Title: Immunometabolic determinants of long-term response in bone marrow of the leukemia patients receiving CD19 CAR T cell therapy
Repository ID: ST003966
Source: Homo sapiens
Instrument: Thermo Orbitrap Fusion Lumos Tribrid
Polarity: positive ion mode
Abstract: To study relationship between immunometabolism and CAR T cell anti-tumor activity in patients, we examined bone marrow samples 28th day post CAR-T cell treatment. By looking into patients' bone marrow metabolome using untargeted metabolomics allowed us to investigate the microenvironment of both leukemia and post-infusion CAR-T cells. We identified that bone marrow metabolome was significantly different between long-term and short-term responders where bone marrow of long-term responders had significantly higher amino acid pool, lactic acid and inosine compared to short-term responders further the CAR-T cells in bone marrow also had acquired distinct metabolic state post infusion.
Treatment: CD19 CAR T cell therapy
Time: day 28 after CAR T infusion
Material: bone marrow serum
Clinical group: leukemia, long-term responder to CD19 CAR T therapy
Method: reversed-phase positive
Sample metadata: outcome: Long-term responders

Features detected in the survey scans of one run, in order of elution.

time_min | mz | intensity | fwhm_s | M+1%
9.70 | 664.346 | 8.9e5 | 3 | 43
9.71 | 864.625 | 2.3e6 | 7 | 42
9.71 | 178.290 | 9.0e5 | 3 | -
9.71 | 549.053 | 7.2e5 | 7 | -
9.71 | 521.245 | 6.5e5 | 2 | -
9.71 | 149.023 | 6.4e5 | 3 | -
9.72 | 558.403 | 4.2e6 | 9 | 50
9.72 | 482.360 | 2.6e6 | 18 | -
9.72 | 441.330 | 1.5e6 | 7 | 61
9.72 | 549.890 | 8.1e5 | 6 | -
9.72 | 640.345 | 8.1e5 | 3 | -
9.72 | 299.626 | 7.5e5 | 3 | -
9.72 | 385.274 | 7.3e5 | 3 | -
9.72 | 300.125 | 7.1e5 | 4 | -
9.72 | 432.816 | 5.7e5 | 6 | 63
9.72 | 115.964 | 3.9e6 | 6 | -
9.72 | 675.476 | 2.6e6 | 7 | 67
9.72 | 631.482 | 1.1e6 | 6 | -
9.74 | 366.285 | 2.6e6 | 2 | -
9.74 | 327.214 | 2.6e6 | 3 | -
9.74 | 371.240 | 2.0e6 | 2 | -
9.74 | 349.259 | 1.5e6 | 2 | -
9.74 | 322.259 | 1.4e6 | 3 | -
9.74 | 305.233 | 1.4e6 | 2 | -
9.74 | 534.378 | 7.5e5 | 6 | 82
9.74 | 350.290 | 5.6e5 | 3 | -
9.75 | 820.599 | 3.5e6 | 7 | 42
9.75 | 630.479 | 2.4e6 | 6 | -
9.75 | 527.876 | 1.2e6 | 8 | -
9.75 | 519.702 | 8.1e5 | 5 | -
9.75 | 792.550 | 6.6e5 | 7 | 79
9.76 | 536.390 | 5.3e6 | 6 | 53
9.76 | 355.071 | 3.5e6 | 2 | -
9.76 | 653.463 | 3.4e6 | 8 | 73
9.76 | 123.080 | 3.0e6 | 13 | -
9.76 | 361.274 | 1.9e6 | 2 | -
9.76 | 490.280 | 1.5e6 | 3 | -
9.76 | 749.025 | 1.1e6 | 9 | 45
9.76 | 770.536 | 9.2e5 | 7 | 79
9.77 | 116.962 | 5.0e6 | 9 | -
